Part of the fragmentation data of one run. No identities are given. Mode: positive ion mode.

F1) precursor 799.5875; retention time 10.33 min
m/z | 相対強度
----- | -----
99.0794 | 999
117.0929 | 715
175.1341 | 760
233.1736 | 757
267.1824 | 666
325.2189 | 592
438.2899 | 798
525.3566 | 686
554.8732 | 679
796.5447 | 938

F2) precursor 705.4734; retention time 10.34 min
m/z | 相対強度
----- | -----
243.0975 | 100
247.8312 | 89
306.2115 | 70
337.1106 | 116
365.1357 | 999
366.1377 | 208
437.2986 | 72
663.4465 | 62
686.8071 | 77
702.5035 | 119

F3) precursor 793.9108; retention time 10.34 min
m/z | 相対強度
----- | -----
99.0816 | 662
117.0900 | 954
438.2866 | 662
447.2917 | 891
467.3083 | 714
496.3306 | 583
525.8546 | 560
737.5033 | 999
747.4923 | 525
791.5247 | 788

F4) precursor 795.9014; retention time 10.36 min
m/z | 相対強度
----- | -----
117.0903 | 431
175.1322 | 310
233.1736 | 257
248.1655 | 233
363.9156 | 293
438.2911 | 350
447.3014 | 228
467.3069 | 345
737.4988 | 245
793.4904 | 999

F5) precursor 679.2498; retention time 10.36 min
m/z | 相対強度
----- | -----
337.1042 | 591
338.1081 | 132
365.1362 | 999
366.1393 | 253
383.1429 | 92
495.2719 | 108
551.3315 | 102
607.3936 | 87
663.4542 | 299
677.4101 | 387

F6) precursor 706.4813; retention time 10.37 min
m/z | 相対強度
----- | -----
117.0921 | 113
226.9553 | 134
337.1087 | 93
365.1362 | 999
366.1435 | 223
687.1228 | 75
704.1530 | 148
704.4772 | 297
704.8348 | 205
706.4750 | 632

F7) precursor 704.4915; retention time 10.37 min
m/z | 相対強度
----- | -----
175.1311 | 92
215.1516 | 105
313.2000 | 125
365.1372 | 999
366.1410 | 273
687.1625 | 156
701.4805 | 140
701.8294 | 121
702.5081 | 101
702.7487 | 115

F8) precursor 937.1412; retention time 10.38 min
m/z | 相対強度
----- | -----
463.9678 | 125
902.2380 | 128
913.6172 | 165
914.1326 | 205
933.7710 | 131
934.1527 | 219
934.6453 | 174
935.1758 | 188
935.3286 | 154
937.1459 | 999

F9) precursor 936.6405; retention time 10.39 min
m/z | 相対強度
----- | -----
804.2264 | 166
856.6118 | 200
884.6174 | 206
932.1514 | 184
932.6533 | 264
932.9662 | 203
933.7210 | 184
934.1638 | 507
934.6600 | 175
936.6436 | 999

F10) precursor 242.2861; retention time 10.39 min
m/z | 相対強度
----- | -----
85.1029 | 50
90.9765 | 23
133.9844 | 23
151.9808 | 36
165.0057 | 22
179.9707 | 27
196.9651 | 22
242.2850 | 999

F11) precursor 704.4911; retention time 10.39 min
m/z | 相対強度
----- | -----
87.0433 | 262
101.0944 | 100
117.0899 | 266
200.1314 | 102
226.9505 | 88
244.1564 | 77
325.2233 | 83
365.1355 | 999
701.1270 | 116
701.3835 | 82

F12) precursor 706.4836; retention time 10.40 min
m/z | 相対強度
----- | -----
87.0441 | 276
244.1664 | 119
365.1372 | 999
366.1370 | 283
703.8173 | 199
704.1509 | 323
704.4904 | 165
704.8245 | 106
704.9716 | 147
706.4791 | 890

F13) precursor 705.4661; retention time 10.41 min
m/z | 相対強度
----- | -----
87.0429 | 247
117.0908 | 77
233.1829 | 80
244.1680 | 150
247.8419 | 82
365.1386 | 965
702.1772 | 72
702.9986 | 83
703.8196 | 201
705.4684 | 999

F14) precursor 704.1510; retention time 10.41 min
m/z | 相対強度
----- | -----
87.0428 | 297
157.1199 | 159
175.1359 | 151
200.1236 | 108
215.1483 | 155
257.1583 | 130
261.1676 | 106
365.1344 | 999
702.5042 | 197
704.1501 | 260

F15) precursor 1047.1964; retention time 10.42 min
m/z | 相対強度
----- | -----
87.0452 | 147
203.1252 | 72
1023.7170 | 87
1024.1952 | 100
1024.7148 | 117
1025.1823 | 71
1044.2239 | 240
1044.7356 | 256
1045.2535 | 77
1047.2086 | 999

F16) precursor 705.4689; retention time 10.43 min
m/z | 相対強度
----- | -----
81.0308 | 60
87.0449 | 154
117.0901 | 71
203.1316 | 37
255.1497 | 51
365.1371 | 418
365.2282 | 36
366.1357 | 87
703.8153 | 217
705.4653 | 999

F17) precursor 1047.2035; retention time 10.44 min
m/z | 相対強度
----- | -----
81.0318 | 59
87.0425 | 167
186.1272 | 35
200.1184 | 62
893.6237 | 34
1024.2059 | 81
1044.2156 | 190
1044.7290 | 297
1045.2405 | 153
1047.2057 | 999

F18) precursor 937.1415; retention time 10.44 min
m/z | 相対強度
----- | -----
226.9482 | 104
649.4681 | 95
803.5517 | 137
803.8857 | 95
913.6359 | 77
933.7745 | 81
934.1579 | 241
934.6746 | 217
935.1625 | 214
937.1397 | 999

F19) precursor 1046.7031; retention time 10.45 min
m/z | 相対強度
----- | -----
87.0432 | 99
145.0875 | 28
574.3777 | 38
1023.7009 | 79
1024.1956 | 90
1024.6943 | 60
1025.7064 | 38
1044.2168 | 179
1044.7238 | 288
1046.7039 | 999

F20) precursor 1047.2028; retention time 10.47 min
m/z | 相対強度
----- | -----
87.0443 | 66
88.0461 | 28
1018.2271 | 21
1023.6794 | 37
1024.2036 | 35
1024.6952 | 38
1044.2191 | 156
1044.7302 | 162
1045.2299 | 207
1047.2074 | 999

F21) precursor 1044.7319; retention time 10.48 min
m/z | 相対強度
----- | -----
81.0306 | 192
87.0451 | 456
99.0803 | 166
117.0898 | 185
203.1248 | 218
1023.7051 | 270
1024.2129 | 495
1024.7090 | 237
1041.7491 | 205
1044.7311 | 999

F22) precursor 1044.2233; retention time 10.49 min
m/z | 相対強度
----- | -----
87.0438 | 379
203.1278 | 125
591.3548 | 102
1023.7172 | 232
1024.2014 | 207
1024.7153 | 142
1040.1810 | 145
1041.7435 | 130
1042.2612 | 159
1044.2255 | 999

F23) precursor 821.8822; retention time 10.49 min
m/z | 相対強度
----- | -----
87.0473 | 174
200.1281 | 229
802.8892 | 999
803.2234 | 783
803.5652 | 570
803.9031 | 171
818.0862 | 213
818.5737 | 306
819.8884 | 399
820.2366 | 853

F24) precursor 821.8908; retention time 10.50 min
m/z | 相対強度
----- | -----
87.0437 | 196
802.8913 | 581
803.2285 | 374
803.5547 | 552
803.8868 | 198
818.5762 | 127
819.6718 | 130
819.9099 | 416
820.2365 | 331
821.8915 | 999

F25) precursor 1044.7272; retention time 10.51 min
m/z | 相対強度
----- | -----
87.0437 | 495
117.0890 | 310
186.1261 | 214
592.3783 | 114
648.4435 | 123
707.4492 | 149
960.6500 | 135
1024.2063 | 437
1041.7601 | 223
1044.7332 | 999

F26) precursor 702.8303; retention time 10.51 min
m/z | 相対強度
----- | -----
81.0304 | 256
87.0428 | 941
99.0808 | 291
117.0894 | 256
175.1335 | 276
215.1458 | 302
273.1916 | 256
343.2148 | 236
365.1368 | 999
699.4625 | 927

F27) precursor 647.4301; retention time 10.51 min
m/z | 相対強度
----- | -----
286.9893 | 42
331.9144 | 38
337.1064 | 999
338.1032 | 93
560.5154 | 57
585.0867 | 31
589.3845 | 36
608.9823 | 35
645.3045 | 44
647.4360 | 346

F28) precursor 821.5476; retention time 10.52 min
m/z | 相対強度
----- | -----
87.0405 | 136
802.8783 | 359
803.2249 | 405
803.5532 | 265
806.5383 | 126
817.5810 | 144
817.9050 | 173
818.5823 | 128
819.9055 | 265
821.5505 | 999

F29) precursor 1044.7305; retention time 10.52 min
m/z | 相対強度
----- | -----
87.0470 | 145
261.1745 | 196
538.3475 | 200
545.3599 | 153
567.8912 | 156
1023.7036 | 193
1024.1857 | 294
1024.2222 | 229
1041.7583 | 149
1044.7399 | 999

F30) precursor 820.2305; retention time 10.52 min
m/z | 相対強度
----- | -----
81.0324 | 449
87.0440 | 591
802.8867 | 748
803.2225 | 870
803.5566 | 381
806.8945 | 388
816.0540 | 646
816.5634 | 999
817.8727 | 523
818.5936 | 605

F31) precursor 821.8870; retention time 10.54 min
m/z | 相対強度
----- | -----
802.8937 | 417
803.2245 | 531
803.5667 | 223
803.8907 | 136
806.5635 | 130
819.2567 | 134
819.5822 | 315
819.8980 | 306
820.2337 | 363
821.8887 | 999

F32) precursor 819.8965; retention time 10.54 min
m/z | 相対強度
----- | -----
87.0422 | 986
203.1286 | 329
565.4623 | 297
802.9050 | 548
803.2230 | 973
815.5294 | 426
816.0622 | 999
816.5583 | 542
817.7181 | 380
819.9040 | 664

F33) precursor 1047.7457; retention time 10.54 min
m/z | 相対強度
----- | -----
87.0438 | 111
853.5792 | 102
1023.6992 | 115
1024.2029 | 241
1025.2064 | 93
1044.2261 | 667
1044.7256 | 999
1045.2424 | 295
1045.7181 | 217
1045.7908 | 155

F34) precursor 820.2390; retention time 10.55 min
m/z | 相対強度
----- | -----
87.0433 | 516
337.1097 | 233
802.8888 | 686
803.2172 | 364
816.0623 | 519
816.5633 | 441
817.0673 | 245
817.5653 | 233
818.5749 | 587
820.2488 | 999

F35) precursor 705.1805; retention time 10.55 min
m/z | 相対強度
----- | -----
87.0451 | 398
117.0921 | 215
200.1234 | 152
203.1266 | 166
247.8270 | 90
365.1371 | 999
366.1444 | 166
699.4762 | 86
701.4850 | 107
702.4964 | 140

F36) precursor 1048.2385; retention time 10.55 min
m/z | 相対強度
----- | -----
87.0451 | 104
1024.2009 | 81
1024.7083 | 73
1044.2249 | 114
1044.7301 | 244
1045.2474 | 159
1045.7375 | 106
1046.2594 | 93
1046.5767 | 73
1046.7046 | 999

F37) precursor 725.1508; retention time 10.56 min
m/z | 相対強度
----- | -----
81.0341 | 61
685.4354 | 999
686.3781 | 73
686.4408 | 511
687.4472 | 70
706.1516 | 65
706.8281 | 74
721.5252 | 95
723.6104 | 64
725.1555 | 184

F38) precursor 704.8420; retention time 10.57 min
m/z | 相対強度
----- | -----
81.0289 | 108
87.0451 | 320
117.0921 | 144
175.1354 | 121
233.1743 | 140
244.1664 | 103
365.1366 | 999
366.1406 | 303
389.2444 | 100
704.8327 | 163

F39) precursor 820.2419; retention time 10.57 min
m/z | 相対強度
----- | -----
87.0455 | 312
409.1116 | 317
802.8986 | 349
803.2203 | 418
803.5627 | 761
816.0666 | 946
816.5713 | 449
817.1611 | 312
818.5676 | 433
820.2367 | 999

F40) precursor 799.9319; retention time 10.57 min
m/z | 相対強度
----- | -----
351.2281 | 528
380.2484 | 551
438.2894 | 629
447.2934 | 583
496.3311 | 999
525.3494 | 646
554.3779 | 528
621.4227 | 769
737.5031 | 588
795.5499 | 580

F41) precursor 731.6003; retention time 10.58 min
m/z | 相対強度
----- | -----
335.2197 | 385
687.4363 | 415
705.4674 | 288
706.1469 | 508
706.4850 | 470
727.9772 | 390
728.4927 | 931
729.0096 | 322
729.4952 | 707
731.5999 | 999

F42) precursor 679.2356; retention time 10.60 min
m/z | 相対強度
----- | -----
337.1045 | 467
365.1372 | 999
366.1414 | 189
367.1338 | 37
607.3871 | 40
663.4606 | 74
675.4411 | 36
675.9490 | 33
676.4458 | 51
677.4082 | 399

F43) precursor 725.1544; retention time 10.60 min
m/z | 相対強度
----- | -----
87.0446 | 161
685.4392 | 999
686.4379 | 391
705.7964 | 91
706.1550 | 144
706.4635 | 96
722.4922 | 78
723.1566 | 82
723.4951 | 131
725.1562 | 334

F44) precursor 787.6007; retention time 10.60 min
m/z | 相対強度
----- | -----
117.0901 | 143
124.0877 | 289
187.0401 | 596
783.5491 | 213
783.8860 | 155
784.2012 | 186
784.5436 | 267
785.5154 | 999
786.0170 | 858
787.6006 | 564

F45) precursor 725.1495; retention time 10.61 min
m/z | 相対強度
----- | -----
81.0308 | 122
685.4404 | 999
686.4385 | 403
687.4478 | 102
721.5067 | 123
722.5118 | 131
723.1561 | 143
723.5034 | 226
723.6008 | 100
725.1523 | 731

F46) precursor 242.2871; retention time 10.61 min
m/z | 相対強度
----- | -----
85.0964 | 42
107.9664 | 134
133.9606 | 56
167.9350 | 42
172.9759 | 56
175.0345 | 86
179.9780 | 44
193.0462 | 69
197.9957 | 42
242.2869 | 999

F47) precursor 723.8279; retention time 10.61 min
m/z | 相対強度
----- | -----
87.0439 | 240
117.0978 | 112
305.8566 | 90
685.4344 | 999
686.4369 | 327
704.4668 | 101
720.4567 | 85
720.4933 | 99
721.4943 | 359
723.8345 | 147

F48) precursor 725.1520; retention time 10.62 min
m/z | 相対強度
----- | -----
87.0439 | 167
244.1646 | 94
685.3657 | 94
685.4341 | 948
686.4390 | 477
687.4490 | 115
706.1471 | 112
723.1562 | 181
723.4981 | 326
725.1511 | 999

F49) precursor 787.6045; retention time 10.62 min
m/z | 相対強度
----- | -----
124.0880 | 318
187.0389 | 447
196.1445 | 147
534.4327 | 155
747.4915 | 163
783.5255 | 147
783.8734 | 166
785.5126 | 999
786.0227 | 878
787.5989 | 797

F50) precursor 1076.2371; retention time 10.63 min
m/z | 相対強度
----- | -----
87.0465 | 999
100.0834 | 355
139.0624 | 297
203.1317 | 438
261.1668 | 347
880.9368 | 363
1053.2297 | 347
1053.7172 | 413
1073.2407 | 958
1073.7494 | 471

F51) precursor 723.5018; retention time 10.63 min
m/z | 相対強度
----- | -----
87.0428 | 179
117.0936 | 125
175.1335 | 108
258.1609 | 117
685.4381 | 999
686.4335 | 361
687.4427 | 117
721.4850 | 284
721.5791 | 135
721.8475 | 184

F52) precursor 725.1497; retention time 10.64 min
m/z | 相対強度
----- | -----
87.0442 | 243
117.0892 | 115
233.1754 | 106
685.4392 | 639
686.4393 | 334
687.4451 | 182
706.1492 | 129
723.1551 | 122
723.5046 | 297
725.1530 | 999

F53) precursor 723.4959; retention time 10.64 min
m/z | 相対強度
----- | -----
87.0438 | 311
99.0823 | 174
117.0927 | 181
337.1081 | 135
685.4383 | 999
686.4346 | 251
709.8317 | 130
721.4904 | 130
721.8402 | 160
723.4995 | 430

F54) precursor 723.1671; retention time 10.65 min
m/z | 相対強度
----- | -----
87.0457 | 277
117.0907 | 119
145.0824 | 117
200.1201 | 220
203.1272 | 231
685.4365 | 999
686.4357 | 328
720.4627 | 180
721.4991 | 362
723.1598 | 402

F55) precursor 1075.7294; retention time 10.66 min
m/z | 相対強度
----- | -----
87.0441 | 132
177.1232 | 86
879.5786 | 78
988.6517 | 78
1052.7471 | 108
1053.2223 | 95
1054.2289 | 76
1073.2576 | 93
1073.7596 | 415
1075.7289 | 999

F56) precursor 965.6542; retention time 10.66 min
m/z | 相対強度
----- | -----
157.1212 | 126
337.1077 | 96
343.7175 | 104
921.6305 | 109
922.6106 | 96
938.1535 | 119
961.1626 | 151
963.1796 | 252
963.7000 | 302
965.6684 | 999

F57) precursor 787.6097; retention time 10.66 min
m/z | 相対強度
----- | -----
87.0450 | 253
175.1337 | 172
187.0371 | 626
623.5734 | 166
783.5352 | 218
784.2079 | 175
784.5863 | 180
785.5120 | 999
786.0135 | 760
787.5990 | 626

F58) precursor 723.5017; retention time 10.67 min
m/z | 相対強度
----- | -----
87.0440 | 414
88.0463 | 117
203.1277 | 114
685.4317 | 999
686.4348 | 443
720.4552 | 200
720.5334 | 108
721.5009 | 276
721.8411 | 132
723.4979 | 537

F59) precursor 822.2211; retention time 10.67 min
m/z | 相対強度
----- | -----
87.0442 | 103
802.8954 | 114
803.2153 | 148
803.5722 | 278
818.9189 | 120
819.8955 | 261
820.1278 | 103
820.2349 | 461
820.5683 | 241
822.2299 | 999

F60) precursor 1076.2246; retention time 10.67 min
m/z | 相対強度
----- | -----
87.0439 | 112
365.1477 | 63
707.4372 | 60
1053.2148 | 58
1053.7457 | 58
1073.1885 | 45
1073.2524 | 286
1073.7408 | 141
1074.2386 | 98
1076.2316 | 999

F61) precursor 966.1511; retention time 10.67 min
m/z | 相対強度
----- | -----
123.0369 | 98
527.3428 | 103
647.5287 | 101
855.6024 | 103
921.6026 | 122
943.1611 | 219
963.1987 | 257
963.6751 | 327
964.1702 | 137
966.1578 | 999

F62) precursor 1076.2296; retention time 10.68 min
m/z | 相対強度
----- | -----
87.0437 | 69
713.0003 | 24
743.0892 | 25
803.5443 | 26
1048.7338 | 31
1053.2144 | 45
1073.2399 | 100
1073.7441 | 138
1074.2411 | 242
1076.2284 | 999

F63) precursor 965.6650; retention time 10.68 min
m/z | 相対強度
----- | -----
338.1135 | 94
371.2541 | 85
473.2789 | 98
942.6231 | 145
961.1655 | 138
961.6586 | 170
961.7171 | 81
962.1655 | 83
963.6827 | 272
965.6583 | 999

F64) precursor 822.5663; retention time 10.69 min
m/z | 相対強度
----- | -----
802.8951 | 357
803.2196 | 370
803.5543 | 192
818.9266 | 117
819.9005 | 150
820.2378 | 542
820.5653 | 467
820.9019 | 348
821.0653 | 192
822.5660 | 999

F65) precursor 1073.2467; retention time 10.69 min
m/z | 相対強度
----- | -----
87.0453 | 838
175.1310 | 530
203.1282 | 641
735.4781 | 493
932.5306 | 456
1052.7308 | 481
1053.2339 | 814
1069.1825 | 468
1070.7847 | 481
1073.2544 | 999

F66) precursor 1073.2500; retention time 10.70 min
m/z | 相対強度
----- | -----
87.0452 | 999
250.2186 | 252
331.2252 | 252
704.9163 | 328
974.6498 | 290
1025.2855 | 259
1053.2213 | 816
1053.7371 | 343
1069.1854 | 229
1073.2491 | 961

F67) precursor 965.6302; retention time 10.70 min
m/z | 相対強度
----- | -----
87.0437 | 543
157.1204 | 398
365.1479 | 495
914.1280 | 456
931.5997 | 466
942.6512 | 437
961.1410 | 708
961.6700 | 524
963.4702 | 679
963.6890 | 999

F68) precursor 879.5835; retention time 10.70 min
m/z | 相対強度
----- | -----
217.1029 | 201
337.1061 | 198
565.4276 | 298
822.8931 | 208
860.2482 | 201
860.9276 | 182
876.6694 | 256
877.6732 | 266
877.9360 | 584
879.5835 | 999

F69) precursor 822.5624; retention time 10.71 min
m/z | 相対強度
----- | -----
802.8829 | 381
803.2225 | 320
803.5588 | 312
818.5775 | 140
819.8996 | 172
820.2354 | 420
820.5780 | 565
820.9172 | 326
821.0560 | 148
822.5603 | 999

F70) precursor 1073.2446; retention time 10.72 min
m/z | 相対強度
----- | -----
81.0326 | 354
87.0440 | 870
186.1281 | 271
261.1661 | 277
417.2486 | 264
1004.2004 | 239
1052.7056 | 412
1053.2156 | 470
1071.2721 | 606
1073.2487 | 999

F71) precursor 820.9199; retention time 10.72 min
m/z | 相対強度
----- | -----
87.0434 | 378
115.0783 | 303
117.0890 | 358
233.1826 | 348
423.2706 | 288
802.8979 | 404
803.5562 | 464
818.0806 | 358
818.6812 | 358
820.9194 | 999

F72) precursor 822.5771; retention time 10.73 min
m/z | 相対強度
----- | -----
87.0449 | 136
802.8866 | 249
803.2220 | 183
803.5542 | 138
819.6165 | 92
819.9020 | 192
820.2214 | 239
820.5762 | 247
820.9069 | 339
822.5723 | 999

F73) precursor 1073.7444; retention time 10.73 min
m/z | 相対強度
----- | -----
87.0441 | 999
200.1236 | 457
204.1281 | 359
321.2467 | 339
365.1500 | 313
1052.7227 | 515
1053.7260 | 268
1059.1647 | 268
1071.3010 | 281
1071.7610 | 359

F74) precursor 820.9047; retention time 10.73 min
m/z | 相対強度
----- | -----
175.1352 | 489
777.5497 | 454
802.9028 | 524
803.2297 | 853
803.5571 | 685
815.5798 | 440
817.5809 | 475
818.5836 | 461
819.2758 | 454
820.9155 | 999

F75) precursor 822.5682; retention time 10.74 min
m/z | 相対強度
----- | -----
99.0823 | 93
641.4330 | 80
802.8940 | 203
803.2263 | 126
803.5560 | 117
819.8983 | 205
820.2357 | 260
820.5742 | 421
820.9115 | 217
822.5648 | 999

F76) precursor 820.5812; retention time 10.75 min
m/z | 相対強度
----- | -----
87.0445 | 675
337.1074 | 441
719.4949 | 575
785.5070 | 491
802.8922 | 699
803.2225 | 791
803.5700 | 491
806.5706 | 491
816.5573 | 558
818.5880 | 999

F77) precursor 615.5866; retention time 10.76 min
m/z | 相対強度
----- | -----
87.0421 | 113
426.2294 | 103
573.3506 | 138
611.8902 | 150
612.3320 | 120
612.9036 | 197
613.3213 | 106
613.3596 | 110
613.4227 | 145
615.5835 | 999

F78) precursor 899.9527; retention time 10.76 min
m/z | 相対強度
----- | -----
87.0443 | 419
486.3219 | 303
724.8158 | 361
786.8135 | 297
841.9219 | 451
880.2590 | 503
897.7288 | 361
898.2814 | 393
898.4078 | 303
899.9515 | 999

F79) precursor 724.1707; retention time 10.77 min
m/z | 相対強度
----- | -----
87.0452 | 283
117.0905 | 175
186.1256 | 252
215.1480 | 175
261.1703 | 216
287.1876 | 202
685.4340 | 999
686.4400 | 436
721.5029 | 216
722.5192 | 171

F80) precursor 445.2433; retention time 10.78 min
m/z | 相対強度
----- | -----
296.9941 | 46
301.9550 | 42
328.8878 | 61
377.0203 | 48
383.7840 | 41
389.1682 | 70
400.2532 | 46
443.2455 | 58
443.3041 | 115
445.2403 | 999

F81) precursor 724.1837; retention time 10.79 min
m/z | 相対強度
----- | -----
87.0447 | 322
117.0933 | 281
175.1328 | 216
203.1323 | 196
215.1481 | 249
685.4355 | 999
686.4442 | 477
721.8449 | 198
722.4815 | 205
724.1740 | 453

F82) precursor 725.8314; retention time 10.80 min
m/z | 相対強度
----- | -----
175.1291 | 42
685.4398 | 219
686.4371 | 139
723.1602 | 125
723.4502 | 52
723.4911 | 60
723.8389 | 157
724.1674 | 114
724.2497 | 71
725.8297 | 999

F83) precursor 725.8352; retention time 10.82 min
m/z | 相対強度
----- | -----
87.0424 | 56
99.0816 | 56
175.1321 | 70
685.4316 | 197
686.4438 | 125
723.1599 | 69
723.5023 | 104
723.8419 | 83
724.1730 | 139
725.8315 | 999

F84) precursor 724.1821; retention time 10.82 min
m/z | 相対強度
----- | -----
87.0457 | 472
117.0928 | 223
186.1260 | 160
244.1712 | 175
389.2619 | 169
685.4332 | 999
686.4380 | 541
720.1089 | 203
721.4650 | 192
724.1871 | 435

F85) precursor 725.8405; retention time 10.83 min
m/z | 相対強度
----- | -----
87.0428 | 240
117.0905 | 395
186.1212 | 371
685.4378 | 999
686.4426 | 431
723.1717 | 199
723.5020 | 336
723.8390 | 443
724.1778 | 549
724.2524 | 189

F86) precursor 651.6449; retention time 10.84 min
m/z | 相対強度
----- | -----
101.0703 | 31
264.2727 | 33
337.1045 | 999
338.1052 | 263
339.1104 | 42
648.1019 | 76
648.4335 | 122
648.7696 | 39
649.4071 | 52
649.5850 | 32

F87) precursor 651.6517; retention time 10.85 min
m/z | 相対強度
----- | -----
337.0177 | 31
337.1041 | 999
338.1062 | 256
339.1160 | 56
627.5090 | 27
648.0989 | 51
648.4338 | 141
649.4334 | 33
649.5314 | 45
649.8344 | 38

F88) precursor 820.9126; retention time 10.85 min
m/z | 相対強度
----- | -----
175.1332 | 434
186.1293 | 237
233.1774 | 331
467.8014 | 210
525.3610 | 381
615.5800 | 391
737.5102 | 247
786.0131 | 214
803.5525 | 204
820.9120 | 999

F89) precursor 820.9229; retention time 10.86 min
m/z | 相対強度
----- | -----
101.0956 | 182
226.9470 | 265
233.1771 | 194
267.1828 | 208
563.3831 | 198
796.5442 | 226
817.5651 | 219
818.5563 | 196
818.5941 | 178
820.9183 | 999

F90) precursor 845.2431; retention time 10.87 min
m/z | 相対強度
----- | -----
87.0426 | 154
807.9981 | 148
822.2244 | 185
822.5616 | 283
822.9212 | 156
840.9031 | 148
841.0861 | 158
841.2330 | 187
841.5842 | 347
843.5610 | 999

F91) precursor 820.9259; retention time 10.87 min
m/z | 相対強度
----- | -----
117.0909 | 444
175.1322 | 300
525.3375 | 259
563.3865 | 294
615.5927 | 297
795.5452 | 294
816.5673 | 250
818.5850 | 279
818.9290 | 309
820.9260 | 999

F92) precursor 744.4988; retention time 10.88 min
m/z | 相対強度
----- | -----
87.0447 | 114
226.9541 | 73
229.1439 | 69
725.4835 | 114
740.8802 | 78
741.5119 | 85
742.5219 | 285
742.8426 | 151
742.9736 | 66
744.4962 | 999

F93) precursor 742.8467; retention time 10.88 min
m/z | 相対強度
----- | -----
87.0451 | 919
115.0739 | 646
226.9496 | 726
261.1713 | 757
337.1040 | 626
338.1275 | 444
738.9941 | 757
739.6611 | 504
740.1282 | 555
742.8386 | 999

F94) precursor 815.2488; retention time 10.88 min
m/z | 相対強度
----- | -----
87.0446 | 999
117.0899 | 768
233.1740 | 827
247.8386 | 671
409.2597 | 910
438.2894 | 567
496.3303 | 544
525.3494 | 857
583.3846 | 626
813.5519 | 954

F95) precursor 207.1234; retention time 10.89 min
m/z | 相対強度
----- | -----
84.0431 | 85
107.0607 | 31
124.0862 | 197
148.0881 | 260
149.0969 | 67
165.1113 | 480
166.0995 | 430
167.0754 | 47
190.0937 | 40
207.1255 | 999

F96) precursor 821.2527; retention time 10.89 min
m/z | 相対強度
----- | -----
87.0410 | 374
117.0931 | 396
313.1952 | 506
363.9090 | 621
467.3124 | 458
496.3268 | 445
525.3456 | 361
583.3993 | 445
615.5811 | 563
821.2505 | 999

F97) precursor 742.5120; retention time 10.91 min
m/z | 相対強度
----- | -----
87.0444 | 999
226.9523 | 749
319.2085 | 452
330.7177 | 678
404.9183 | 500
425.2164 | 642
673.6289 | 488
739.8470 | 571
740.6631 | 535
742.5188 | 976

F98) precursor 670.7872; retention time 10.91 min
m/z | 相対強度
----- | -----
81.0347 | 259
203.1367 | 227
275.0554 | 206
283.2629 | 301
311.2996 | 227
337.0982 | 227
667.4457 | 999
667.7936 | 777
668.1250 | 285
670.7840 | 402

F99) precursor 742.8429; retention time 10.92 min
m/z | 相対強度
----- | -----
81.0324 | 255
87.0432 | 946
200.1210 | 170
203.1252 | 210
229.1421 | 170
425.2077 | 198
455.3167 | 178
671.5895 | 251
710.1378 | 202
742.8423 | 999

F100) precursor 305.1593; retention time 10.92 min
m/z | 相対強度
----- | -----
90.9781 | 24
113.0585 | 42
171.0450 | 41
182.8810 | 49
212.2347 | 38
256.8850 | 26
303.1217 | 47
303.1500 | 118
305.1572 | 999

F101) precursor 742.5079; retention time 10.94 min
m/z | 相対強度
----- | -----
87.0429 | 694
200.1207 | 497
203.1278 | 372
229.1422 | 350
337.1114 | 412
726.1732 | 327
738.9955 | 339
739.5774 | 372
740.8484 | 305
742.5117 | 999

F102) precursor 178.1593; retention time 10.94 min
m/z | 相対強度
----- | -----
149.1202 | 212
178.1586 | 999

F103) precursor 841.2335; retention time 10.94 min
m/z | 相対強度
----- | -----
203.1282 | 207
226.9478 | 275
244.0407 | 332
822.2363 | 641
822.5624 | 769
822.8922 | 177
823.2532 | 204
839.2380 | 200
839.5837 | 588
841.2357 | 999

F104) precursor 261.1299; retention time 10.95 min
m/z | 相対強度
----- | -----
90.9827 | 52
121.0624 | 25
123.9460 | 41
261.1293 | 999

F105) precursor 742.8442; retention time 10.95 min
m/z | 相対強度
----- | -----
87.0438 | 886
175.1311 | 126
258.1657 | 203
341.1889 | 196
509.9210 | 129
533.3351 | 188
707.4430 | 139
738.7834 | 129
741.1870 | 201
742.8422 | 999

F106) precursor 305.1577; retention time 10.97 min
m/z | 相対強度
----- | -----
90.9763 | 25
91.0529 | 28
303.1445 | 66
305.1564 | 999

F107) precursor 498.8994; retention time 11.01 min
m/z | 相対強度
----- | -----
101.0724 | 96
158.9656 | 182
216.9214 | 113
226.9504 | 999
362.9271 | 647
365.1394 | 143
430.9033 | 101
495.7732 | 101
496.3251 | 224
497.2664 | 106

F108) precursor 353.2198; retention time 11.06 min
m/z | 相対強度
----- | -----
83.0609 | 64
124.0873 | 112
148.0877 | 135
230.0966 | 42
230.1403 | 999
231.1089 | 70
231.1515 | 156
267.8812 | 40
329.8936 | 64
353.2172 | 79

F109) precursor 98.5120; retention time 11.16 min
m/z | 相対強度
----- | -----
78.0007 | 95
80.9737 | 79
87.0040 | 999
87.1158 | 31
88.0067 | 119
90.9507 | 58
93.0015 | 31
95.0087 | 32
96.0095 | 722
97.0107 | 147

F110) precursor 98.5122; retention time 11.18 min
m/z | 相対強度
----- | -----
86.9828 | 57
87.0046 | 999
88.0055 | 113
88.9528 | 33
89.0012 | 33
90.9485 | 64
95.0138 | 98
96.0094 | 854
96.1217 | 42
97.0095 | 342

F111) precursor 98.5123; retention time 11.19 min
m/z | 相対強度
----- | -----
77.9993 | 84
80.9722 | 36
85.9473 | 27
86.0055 | 62
87.0040 | 999
88.0039 | 81
90.9494 | 72
95.0118 | 55
96.0094 | 735
97.0083 | 158

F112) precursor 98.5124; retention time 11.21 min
m/z | 相対強度
----- | -----
77.9976 | 108
80.9728 | 27
86.0092 | 45
87.0038 | 821
87.0844 | 43
88.0221 | 33
88.9542 | 67
90.9489 | 76
96.0093 | 999

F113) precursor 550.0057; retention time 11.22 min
m/z | 相対強度
----- | -----
115.9610 | 215
133.9682 | 186
151.9812 | 90
247.9281 | 81
515.4965 | 96
526.9945 | 999
527.5010 | 365
537.0128 | 72
537.9911 | 70
538.5048 | 86

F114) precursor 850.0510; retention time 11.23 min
m/z | 相対強度
----- | -----
299.9251 | 52
359.9477 | 57
391.9348 | 65
411.9443 | 59
451.9490 | 67
675.9747 | 140
807.9999 | 999
808.1136 | 51
809.0024 | 148
850.0475 | 140

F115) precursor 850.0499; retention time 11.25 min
m/z | 相対強度
----- | -----
98.9848 | 50
249.9273 | 48
299.9196 | 55
319.9360 | 59
563.9575 | 50
632.5966 | 50
675.9908 | 98
808.0050 | 999
809.0073 | 139
850.0393 | 238

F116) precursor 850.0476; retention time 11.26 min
m/z | 相対強度
----- | -----
141.1046 | 60
248.9225 | 58
311.9461 | 55
523.9880 | 63
655.9809 | 101
675.9872 | 119
690.6818 | 55
807.9983 | 999
809.0181 | 169
850.0472 | 299

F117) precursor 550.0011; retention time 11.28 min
m/z | 相対強度
----- | -----
115.9605 | 158
133.9707 | 170
151.9819 | 83
212.9204 | 61
513.7031 | 62
525.9953 | 80
526.9896 | 999
527.4939 | 173
527.9924 | 128
536.9967 | 83

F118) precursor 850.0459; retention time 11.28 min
m/z | 相対強度
----- | -----
149.0610 | 132
245.9382 | 77
543.9540 | 75
563.9609 | 77
675.9796 | 123
695.9936 | 85
742.4528 | 94
808.0034 | 999
808.9963 | 406
850.0426 | 246

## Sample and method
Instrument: maXis
Run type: blank
Study: Danone fermentation study
MassIVE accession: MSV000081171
